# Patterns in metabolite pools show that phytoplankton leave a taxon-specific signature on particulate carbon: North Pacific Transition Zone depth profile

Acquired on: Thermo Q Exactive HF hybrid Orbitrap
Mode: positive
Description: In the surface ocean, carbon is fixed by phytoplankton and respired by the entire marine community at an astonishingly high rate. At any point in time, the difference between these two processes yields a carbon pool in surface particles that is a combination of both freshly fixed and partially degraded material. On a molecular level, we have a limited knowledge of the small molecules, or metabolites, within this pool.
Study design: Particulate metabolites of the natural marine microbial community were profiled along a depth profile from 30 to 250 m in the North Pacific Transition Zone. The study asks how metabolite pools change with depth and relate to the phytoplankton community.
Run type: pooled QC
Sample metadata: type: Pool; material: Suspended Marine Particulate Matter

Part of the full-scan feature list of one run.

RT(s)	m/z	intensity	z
203	154.086	3.7e4	-
203	283.165	3.0e4	-
203	167.101	2.9e4	-
203	506.040	2.8e4	-
203	421.233	2.7e4	-
204	122.060	4.0e4	-
204	181.014	2.8e4	-
205	152.057	3.9e4	-
205	100.051	2.8e4	-
205	198.080	8.3e4	-
205	717.128	2.9e4	-
206	106.053	3.4e4	-
207	233.150	3.3e4	-
207	210.124	2.9e4	-
208	110.080	3.3e4	-
209	166.109	3.9e4	-
209	316.285	3.5e4	-
209	234.912	3.5e4	-
209	178.986	3.5e4	-
209	184.108	3.3e4	-
209	76.076	2.9e4	-
209	147.055	2.8e4	-
209	229.155	2.6e4	-
210	126.086	4.4e4	-
210	488.844	3.7e4	-
210	301.176	2.7e4	-
211	164.093	3.9e4	-
211	147.977	3.3e4	-
211	456.657	3.2e4	-
211	446.865	3.2e4	-
211	578.274	2.7e4	-
212	406.222	3.3e4	-
212	169.108	3.1e4	-
212	97.065	3.0e4	-
213	252.109	1.7e5	-
213	173.100	4.5e4	-
213	261.160	4.5e4	-
213	368.822	4.0e4	-
213	166.134	3.0e4	-
214	262.144	3.5e4	-
214	238.915	3.2e4	-
214	189.002	2.9e4	-
214	242.284	2.6e4	-
215	203.139	8.1e4	-
215	561.700	2.7e4	-
215	236.910	2.6e4	-
215	136.062	8.5e4	-
215	176.093	3.3e4	-
215	177.102	3.0e4	-
216	225.123	3.1e4	-
216	124.112	3.1e4	-
216	111.075	2.9e4	-
216	172.097	2.6e4	-
217	116.071	9.3e4	-
217	551.709	7.7e4	-
217	140.071	2.9e4	-
217	161.082	2.7e4	-
218	158.081	4.3e4	-
218	868.342	2.9e4	-
219	155.107	3.1e4	-
219	156.138	3.0e4	-
220	170.100	1.5e5	-
220	223.977	1.2e5	-
220	281.150	3.1e4	-
220	366.211	2.5e4	-
221	288.144	3.4e4	-
221	251.985	2.8e4	-
221	182.173	2.8e4	-
222	125.079	8.8e4	-
222	132.138	2.7e4	-
222	245.150	2.5e4	-
223	97.084	5.2e4	-
223	203.129	3.2e4	-
224	328.202	3.8e4	-
224	229.155	3.3e4	-
224	342.218	2.9e4	-
225	90.055	3.3e4	-
225	192.138	3.2e4	-
225	98.080	3.0e4	-
225	188.118	2.7e4	-
226	180.159	3.5e4	-
226	168.088	2.9e4	-
226	147.055	2.9e4	-
226	107.086	2.7e4	-
226	169.134	2.5e4	-
226	484.058	4.3e4	-
226	284.295	4.0e4	-
226	332.186	3.5e4	-
226	100.051	3.2e4	-
226	158.097	3.1e4	-
227	399.911	1.6e5	-
227	93.045	1.0e5	-
227	106.066	3.8e4	-
227	209.129	2.7e4	-
228	283.165	2.8e4	-
229	147.931	5.6e4	-
229	336.326	4.3e4	-
229	194.104	3.2e4	-
229	262.144	3.1e4	-
229	180.077	2.7e4	-
230	315.301	1.6e5	-
230	297.160	5.2e4	-
230	561.700	3.7e4	-
230	107.050	3.4e4	-
230	581.147	2.6e4	-
230	130.061	2.5e4	-
231	251.991	9.2e4	-
231	717.127	3.6e4	-
231	242.284	3.2e4	-
231	184.108	3.1e4	-
231	229.191	3.1e4	-
231	154.086	3.0e4	-
231	147.092	2.7e4	-
231	191.164	2.6e4	-
232	211.300	4.0e4	-
232	212.895	3.7e4	-
232	121.076	2.9e4	-
233	149.931	5.3e4	-
233	297.290	2.8e4	-
234	283.283	8.7e4	-
234	331.202	4.2e4	-
234	149.060	3.9e4	-
234	336.148	2.9e4	-
234	120.091	2.9e4	-
235	249.123	2.9e4	-
236	686.690	4.7e4	-
236	176.093	3.8e4	-
236	634.271	3.7e4	-
236	280.170	3.5e4	-
237	181.127	8.8e4	-
237	316.285	4.0e4	-
237	177.102	3.6e4	-
237	186.222	3.0e4	-
237	90.056	3.0e4	-
237	210.124	2.9e4	-
237	156.113	2.5e4	-
238	278.248	3.2e4	-
238	161.082	2.8e4	-
239	152.118	4.6e4	-
239	160.087	3.8e4	-
239	210.076	2.7e4	-
240	117.103	5.5e4	-
241	318.170	5.1e4	-
241	164.101	4.3e4	-
241	211.108	3.3e4	-
241	188.118	3.3e4	-
241	140.071	3.2e4	-
241	299.161	3.1e4	-
241	227.530	3.1e4	-
241	262.144	2.8e4	-
241	330.264	2.6e4	-
242	313.044	5.1e4	-
242	421.233	3.7e4	-
242	150.078	3.5e4	-
242	135.092	3.5e4	-
242	240.171	3.1e4	-
242	218.104	2.6e4	-
243	188.128	3.6e4	-
243	206.129	3.4e4	-
243	354.051	3.4e4	-
243	112.059	3.3e4	-
244	213.094	1.6e5	-
244	243.149	1.1e5	-
244	187.098	4.2e4	-
244	256.264	4.2e4	-
244	498.147	3.7e4	-
244	301.176	3.6e4	-
244	177.055	3.5e4	-
244	155.107	3.2e4	-
244	868.345	3.2e4	-
244	226.108	3.1e4	-
244	383.399	3.0e4	-
244	578.274	3.0e4	-
245	105.074	5.4e4	-
245	222.149	4.4e4	-
245	124.112	4.2e4	-
245	384.978	3.9e4	-
245	232.155	3.9e4	-
245	121.076	3.1e4	-
245	180.159	3.0e4	-
245	120.081	2.8e4	-
246	272.150	3.2e4	-
247	161.082	3.0e4	-
247	194.887	1.5e5	-
247	368.822	5.7e4	-
247	488.844	4.8e4	-
247	486.844	3.4e4	-
247	262.144	3.3e4	-
247	397.233	3.0e4	-
248	315.043	5.4e4	-
248	275.937	3.9e4	-
248	302.139	3.8e4	-
248	180.044	3.6e4	-
248	166.117	3.6e4	-
248	161.071	3.6e4	-
248	111.075	3.3e4	-
248	421.233	3.1e4	-
248	242.284	2.9e4	-
248	154.061	2.8e4	-
249	281.888	1.1e5	-
249	189.123	5.1e4	-
249	194.104	4.2e4	-
249	193.144	4.1e4	-
249	114.055	4.0e4	-
249	283.165	3.4e4	-
249	313.285	2.6e4	-
249	233.140	2.5e4	-
250	149.014	9.4e4	-
250	400.992	4.4e4	-
250	370.821	3.8e4	-
250	177.077	3.8e4	-
251	166.109	3.9e4	-
251	208.119	3.1e4	-
252	115.087	1.5e5	-
252	221.898	1.1e5	-
252	353.353	4.0e4	-
252	98.097	4.0e4	-
252	225.123	3.3e4	-
252	226.108	2.7e4	-
253	236.910	6.8e4	-
253	238.914	6.4e4	-
253	411.780	5.4e4	-
253	153.139	4.3e4	-
253	151.012	4.2e4	-
253	357.968	4.1e4	-
253	165.139	3.9e4	-
253	283.819	3.8e4	-
253	277.935	3.3e4	-
253	310.830	3.3e4	-
253	222.124	2.7e4	-
253	132.138	2.6e4	-
253	270.279	2.5e4	-
254	415.776	4.6e4	-
254	204.113	4.6e4	-
254	226.180	3.5e4	-
255	456.885	1.1e5	-
255	413.778	7.2e4	-
255	152.118	3.9e4	-
255	533.800	3.2e4	-
255	187.098	3.1e4	-
256	219.899	1.4e5	-
256	158.097	3.9e4	-
256	416.987	3.8e4	-
256	152.071	3.3e4	-
256	227.530	3.2e4	-
256	90.055	3.1e4	-
256	149.107	2.9e4	-
256	328.202	2.9e4	-
256	366.211	2.9e4	-
256	197.129	2.8e4	-
257	328.842	5.4e4	-
257	446.865	4.9e4	-
257	332.186	4.2e4	-
257	366.823	4.1e4	-
257	547.815	3.4e4	-
257	336.147	3.4e4	-
257	367.952	3.1e4	-
257	251.985	2.8e4	-
257	173.129	2.8e4	-
257	147.055	2.6e4	-
257	147.977	4.9e4	-
257	108.056	4.4e4	-
257	196.885	4.2e4	-
257	206.129	4.1e4	-
257	189.002	3.5e4	-
257	107.050	3.3e4	-
257	184.108	3.3e4	-
257	164.071	3.1e4	-
257	209.103	3.1e4	-
257	101.060	3.1e4	-
257	506.039	3.1e4	-
257	98.080	3.1e4	-
258	95.086	3.6e4	-
258	484.058	2.9e4	-
258	406.223	2.9e4	-
259	383.153	1.1e5	-
259	458.883	7.6e4	-
259	136.076	4.5e4	-
259	143.154	3.9e4	-
259	144.077	3.4e4	-
259	256.264	3.3e4	-
259	135.092	2.5e4	-
260	194.093	4.8e4	-
260	209.129	3.9e4	-
261	120.102	3.4e4	-
261	210.076	3.3e4	-
261	199.049	2.8e4	-
262	394.189	4.0e4	-
262	249.185	3.9e4	-
262	283.165	3.8e4	-
262	177.077	3.7e4	-
262	152.949	3.6e4	-
262	201.113	3.2e4	-
262	545.818	2.8e4	-
263	270.134	1.4e5	-
263	207.124	1.4e5	-
263	187.004	8.1e4	-
263	356.938	4.6e4	-
263	284.295	4.0e4	-
263	244.119	3.9e4	-
263	203.129	3.7e4	-
263	161.071	3.2e4	-
263	219.134	3.2e4	-
263	242.284	3.2e4	-
263	634.271	3.0e4	-
264	161.096	4.2e4	-
264	149.060	4.1e4	-
264	384.978	3.7e4	-
264	276.090	3.6e4	-
264	421.234	3.6e4	-
264	139.988	3.5e4	-
264	176.093	3.0e4	-
264	162.066	2.9e4	-
264	100.051	2.9e4	-
264	155.107	2.8e4	-
264	173.129	2.8e4	-
264	330.264	2.7e4	-
264	230.103	2.6e4	-
264	161.082	2.6e4	-
264	280.121	2.5e4	-
264	132.077	2.5e4	-
265	357.968	3.3e4	-
265	112.062	3.0e4	-
265	238.119	2.9e4	-
266	170.129	4.6e4	-
266	187.098	3.7e4	-
266	177.102	2.8e4	-
267	140.071	3.2e4	-
267	138.091	3.2e4	-
267	135.092	3.1e4	-
267	182.173	2.7e4	-
268	484.177	5.3e4	-
268	141.047	3.2e4	-
268	283.819	2.9e4	-
268	272.150	2.7e4	-
270	243.135	3.0e4	-
271	165.139	3.5e4	-
271	274.093	2.8e4	-
274	336.147	3.1e4	-
275	227.527	3.2e4	-
275	106.066	2.8e4	-
275	98.080	2.6e4	-
276	166.109	4.3e4	-
276	107.050	3.5e4	-
276	111.075	3.3e4	-
277	105.066	6.4e4	-
277	232.155	3.9e4	-
277	325.849	3.6e4	-
277	112.095	3.5e4	-
277	121.076	3.3e4	-
277	148.039	3.1e4	-
277	112.059	3.0e4	-
277	154.086	2.9e4	-
277	213.196	2.9e4	-
277	280.121	2.7e4	-
277	156.113	2.6e4	-
278	127.033	1.0e5	-
278	202.108	5.1e4	-
278	336.326	4.9e4	-
278	180.159	4.2e4	-
278	60.082	4.1e4	-
278	133.076	3.7e4	-
278	187.999	3.5e4	-
278	145.097	3.3e4	-
278	251.985	3.2e4	-
278	156.138	3.0e4	-
278	239.149	2.9e4	-
278	695.324	4.9e4	-
278	164.093	4.0e4	-
278	211.300	3.8e4	-
278	161.071	3.5e4	-
278	226.108	3.4e4	-
278	169.109	2.7e4	-
279	180.045	3.6e4	-
279	283.166	3.4e4	-
279	203.129	3.1e4	-
279	388.197	3.0e4	-
280	154.053	1.5e5	-
280	100.059	4.1e4	-
280	149.107	2.6e4	-
282	384.979	3.8e4	-
282	297.181	2.9e4	-
282	164.107	2.8e4	-
282	357.968	2.7e4	-
283	108.056	3.8e4	-
284	686.691	4.3e4	-
284	110.080	3.8e4	-
285	210.124	3.9e4	-
285	64.065	3.6e4	-
285	397.234	3.1e4	-
285	634.271	2.9e4	-
285	506.040	2.6e4	-
285	92.071	2.5e4	-
286	209.103	3.6e4	-
286	219.134	3.2e4	-
286	121.076	2.8e4	-
287	120.081	3.7e4	-
287	95.086	3.7e4	-
287	277.935	3.0e4	-
287	240.123	2.9e4	-
